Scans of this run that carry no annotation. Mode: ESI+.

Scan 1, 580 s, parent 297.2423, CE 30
(111.036,94) (184.072,98) (261.217,96) (292.028,100)

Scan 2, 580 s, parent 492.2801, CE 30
(53.765,78) (60.555,81) (71.119,83) (80.098,100) (94.322,87) (148.789,74) (210.834,70) (345.534,89) (354.607,76) (462.630,79)

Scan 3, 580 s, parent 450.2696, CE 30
(64.315,80) (71.503,80) (87.452,91) (193.986,85) (215.635,93) (300.679,100) (429.264,84)

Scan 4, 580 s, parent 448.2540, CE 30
(88.112,100) (98.100,67)

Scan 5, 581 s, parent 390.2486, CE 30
(94.743,11) (149.023,100)

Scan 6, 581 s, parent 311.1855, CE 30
(60.790,88) (67.905,75) (74.477,90) (96.778,94) (110.713,100) (280.672,88)

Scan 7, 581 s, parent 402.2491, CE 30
(107.010,91) (124.855,100) (150.997,94) (214.865,98)

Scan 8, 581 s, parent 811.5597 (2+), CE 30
(184.074,100) (185.076,21) (186.079,19) (625.515,18) (757.481,17) (964.225,18)

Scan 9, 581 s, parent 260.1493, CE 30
(50.196,96) (53.056,91) (88.321,90) (115.487,100) (161.789,92) (168.927,93) (230.592,86) (236.103,88)

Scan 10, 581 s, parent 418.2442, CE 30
(51.396,93) (70.676,74) (74.621,75) (88.112,100) (155.502,89) (316.101,97)

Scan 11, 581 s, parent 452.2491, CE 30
(89.060,100) (94.421,96) (164.909,81) (355.089,79)

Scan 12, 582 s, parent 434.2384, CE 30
(121.088,100) (144.411,94) (155.751,86) (215.861,98) (326.272,84) (399.578,95)

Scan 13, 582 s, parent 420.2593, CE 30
(55.001,100) (55.960,86) (117.918,87) (351.122,92) (398.369,97)

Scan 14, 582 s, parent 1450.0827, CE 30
(184.073,100) (706.537,8) (744.556,7)

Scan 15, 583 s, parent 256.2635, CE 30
(61.902,18) (63.084,16) (109.066,18) (111.044,24) (119.855,15) (256.263,100)

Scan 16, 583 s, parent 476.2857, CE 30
(87.976,96) (406.356,93) (442.782,78) (447.659,100)

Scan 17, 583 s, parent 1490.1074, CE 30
(184.073,100) (185.077,17) (186.078,5) (745.560,4) (746.561,5)

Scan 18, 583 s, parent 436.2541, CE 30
(149.023,100) (223.792,49) (229.218,51) (359.019,44) (369.704,49) (387.234,44)

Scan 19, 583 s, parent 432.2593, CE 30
(114.929,100) (128.706,82)

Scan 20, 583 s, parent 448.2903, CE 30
(66.570,92) (83.869,100) (245.050,95)

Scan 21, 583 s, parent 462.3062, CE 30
(51.977,86) (93.003,92) (102.128,96) (105.059,84) (106.949,84) (403.217,100)

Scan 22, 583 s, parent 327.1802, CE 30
(93.185,100) (108.215,81) (124.397,72) (173.520,83)

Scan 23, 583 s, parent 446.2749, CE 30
(88.112,100) (93.006,100) (113.084,91) (191.953,89)

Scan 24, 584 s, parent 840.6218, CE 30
(184.073,100) (782.570,6)

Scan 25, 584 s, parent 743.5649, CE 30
(184.073,100)

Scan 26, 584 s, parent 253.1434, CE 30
(96.697,68) (103.719,67) (192.755,100) (234.183,83)

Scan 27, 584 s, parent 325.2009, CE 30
(61.929,100) (107.054,95) (110.993,95) (226.119,92)

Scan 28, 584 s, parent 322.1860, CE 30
(57.617,95) (90.893,86) (99.044,100)

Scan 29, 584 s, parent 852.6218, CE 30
(146.981,82) (184.073,77) (185.077,13) (649.521,10) (671.502,100) (672.507,14) (795.498,31)

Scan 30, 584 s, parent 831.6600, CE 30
(184.073,100)

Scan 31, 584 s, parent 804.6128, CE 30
(86.096,24) (95.085,4) (146.982,100) (184.073,26) (465.240,4) (599.503,26) (600.503,4) (621.486,92) (622.490,14) (745.478,36) (746.473,6)

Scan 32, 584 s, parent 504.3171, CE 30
(54.298,91) (78.837,93) (151.722,91) (222.441,100)

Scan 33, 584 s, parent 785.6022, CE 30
(86.096,4) (184.073,100) (185.077,32) (186.078,21) (570.544,4)

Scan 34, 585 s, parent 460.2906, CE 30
(57.951,47) (159.065,100) (383.312,87) (430.860,53)

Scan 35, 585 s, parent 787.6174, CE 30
(184.074,53) (185.077,15) (186.078,18) (570.548,100)

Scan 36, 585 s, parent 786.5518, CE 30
(86.096,7) (184.073,100) (185.077,33) (186.077,26) (187.081,4) (570.548,4) (571.551,9)

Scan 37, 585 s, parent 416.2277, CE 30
(65.502,77) (88.642,82) (190.094,100)

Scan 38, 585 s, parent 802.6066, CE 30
(184.073,100) (744.563,7)

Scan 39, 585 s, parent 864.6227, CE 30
(106.501,3) (184.073,100) (212.986,4) (806.567,5)

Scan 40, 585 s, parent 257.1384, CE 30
(151.810,100)

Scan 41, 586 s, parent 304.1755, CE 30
(60.874,84) (62.642,87) (93.391,100) (183.761,88)

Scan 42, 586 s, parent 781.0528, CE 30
(86.096,4) (184.073,100)

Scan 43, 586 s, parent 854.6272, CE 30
(146.982,59) (184.073,34) (185.077,6) (186.076,3) (363.283,4) (491.256,3) (649.524,8) (671.500,100) (671.641,5) (672.510,7) (795.494,20)

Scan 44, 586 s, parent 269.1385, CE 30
(72.946,81) (76.709,100) (86.804,85) (89.823,83) (123.080,91) (131.465,89)

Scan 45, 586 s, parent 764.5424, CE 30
(129.055,16) (184.072,45) (195.003,100) (195.827,9) (365.868,9) (375.907,8) (570.554,14) (623.506,28)

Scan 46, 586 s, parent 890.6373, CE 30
(184.073,100) (184.093,8) (238.497,6)

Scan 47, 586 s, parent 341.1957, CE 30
(50.247,84) (95.882,92) (110.264,84) (133.851,100) (162.718,90) (203.627,82)

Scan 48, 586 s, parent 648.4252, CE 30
(71.438,82) (182.579,83) (184.074,100)

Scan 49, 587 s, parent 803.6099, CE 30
(86.096,26) (95.085,4) (126.945,4) (129.038,3) (146.982,93) (175.115,4) (184.073,97) (185.078,8) (288.178,4) (456.903,3) (458.868,3) (599.499,30) (621.485,100) (745.468,34)

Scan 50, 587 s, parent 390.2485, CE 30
(88.112,20) (148.880,13) (149.023,100) (149.934,13) (203.761,13)

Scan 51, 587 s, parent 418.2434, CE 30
(105.318,82) (106.111,76) (142.715,74) (228.310,68) (369.900,100)

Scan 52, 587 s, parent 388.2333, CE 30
(88.112,100) (199.149,35) (336.712,35)

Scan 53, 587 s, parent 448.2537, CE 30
(88.112,100) (109.772,84) (123.590,90)

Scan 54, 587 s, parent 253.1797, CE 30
(64.669,100) (65.487,80) (99.336,83) (125.097,79) (129.460,83)

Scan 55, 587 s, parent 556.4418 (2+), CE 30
(122.533,38) (133.086,100) (170.939,37) (177.112,54) (238.268,38) (298.347,38) (310.740,39) (371.228,51) (746.097,41) (796.180,49)

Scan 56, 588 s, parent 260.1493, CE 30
(112.239,100)

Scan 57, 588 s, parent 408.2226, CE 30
(54.897,78) (62.095,81) (74.052,79) (74.946,91) (98.118,88) (99.954,93) (109.928,79) (116.857,84) (170.913,76) (182.235,83) (223.816,100) (232.804,73) (240.970,91) (246.839,77) (296.756,76) (305.670,85) (306.840,90) (309.871,76) (324.790,86) (325.223,77) (333.985,74) (392.265,79)

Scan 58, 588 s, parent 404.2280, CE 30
(88.112,100) (96.858,48) (147.147,54) (396.097,50) (396.164,56)

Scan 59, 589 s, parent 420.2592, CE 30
(62.457,94) (99.044,100)

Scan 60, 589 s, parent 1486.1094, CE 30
(184.073,100) (361.183,11) (379.333,11) (1032.537,12) (1230.170,13) (1387.771,12)

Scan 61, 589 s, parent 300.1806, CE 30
(63.092,100)

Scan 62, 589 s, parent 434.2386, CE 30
(95.666,70) (99.044,100) (111.959,73) (264.151,65)

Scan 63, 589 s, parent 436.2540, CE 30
(101.897,39) (104.971,35) (149.023,100) (399.887,43)

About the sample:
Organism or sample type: Caenorhabditis elegans
Instrument: Thermo Orbitrap ID-X Tribrid
Sample: method: positive mode lipidomics, C18; time: day 1 adult; genotype: osm-8(dr170) ptr-23(dr180) double mutant; material: whole worms (day 1 adults); medium: NGM plates with OP50, 51 mM NaCl; sample source: C.Elegans tissue
Study: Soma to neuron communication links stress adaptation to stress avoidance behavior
